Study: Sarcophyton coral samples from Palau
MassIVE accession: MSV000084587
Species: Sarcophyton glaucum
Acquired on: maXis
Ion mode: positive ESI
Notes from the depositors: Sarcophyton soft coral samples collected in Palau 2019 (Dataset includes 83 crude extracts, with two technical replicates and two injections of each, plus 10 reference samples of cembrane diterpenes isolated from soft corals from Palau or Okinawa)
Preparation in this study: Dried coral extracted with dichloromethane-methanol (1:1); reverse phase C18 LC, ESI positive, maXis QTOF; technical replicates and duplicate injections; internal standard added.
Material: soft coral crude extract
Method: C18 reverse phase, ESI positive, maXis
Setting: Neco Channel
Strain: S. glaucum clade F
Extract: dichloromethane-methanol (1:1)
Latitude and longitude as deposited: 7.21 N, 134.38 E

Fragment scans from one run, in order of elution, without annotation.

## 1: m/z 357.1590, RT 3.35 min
117.0420:5 161.0742:6 169.0830:9 181.0836:6 211.0975:5 297.1340:100 298.1369:13 315.1464:6 355.1788:19 357.1569:75

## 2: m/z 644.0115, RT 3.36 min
262.2423:12 325.2047:100 326.2057:22 327.2194:29 339.1836:12 340.1867:12 341.2006:57 342.2047:14 345.2299:25 644.0083:11

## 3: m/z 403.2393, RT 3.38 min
147.0940:8 267.1596:8 341.2007:16 343.2146:71 344.2188:13 345.2318:32 346.2347:7 389.1859:7 401.2231:25 403.2389:100

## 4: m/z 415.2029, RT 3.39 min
345.2275:4 353.1595:4 355.1800:100 356.1823:11 357.1921:6 413.1821:8 415.2015:36

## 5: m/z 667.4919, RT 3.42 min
341.1965:8 342.2026:7 343.2151:22 344.2205:4 345.2311:100 346.2354:21 347.2418:4 622.0275:5

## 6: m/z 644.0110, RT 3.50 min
325.2031:100 326.2064:24 327.2195:30 339.1867:11 341.1995:81 342.2025:16 343.2148:39 344.2169:13 345.2261:12 502.4963:11

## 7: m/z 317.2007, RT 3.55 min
105.0433:56 107.0589:55 119.0610:76 133.0786:64 145.0785:69 147.0950:58 157.0799:71 159.0963:70 161.0749:100 173.1119:62

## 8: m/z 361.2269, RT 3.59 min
119.0600:6 133.0778:5 171.0956:5 231.1208:12 233.1368:5 315.1825:100 316.1843:16 329.1974:14 359.2092:16 361.2268:16

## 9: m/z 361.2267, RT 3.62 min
105.0414:16 131.0641:22 145.0789:14 173.1146:14 231.1203:18 233.1329:13 315.1821:100 316.1861:18 359.2092:34 361.2275:35

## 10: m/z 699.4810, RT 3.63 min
315.1837:10 325.2043:14 341.1985:10 359.2098:11 361.2265:25 362.2286:10 387.2071:19 397.1907:100 398.1974:26 399.2068:10

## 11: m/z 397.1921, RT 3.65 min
159.0948:10 337.1644:37 338.1699:12 339.1859:19 341.2004:17 357.1896:11 359.1765:11 379.1815:15 395.1795:11 397.1937:100

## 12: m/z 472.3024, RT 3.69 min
209.0727:7 213.1335:7 251.1860:9 337.2613:7 345.2344:18 392.3069:14 403.2355:14 408.3026:100 409.3035:17 472.3018:58
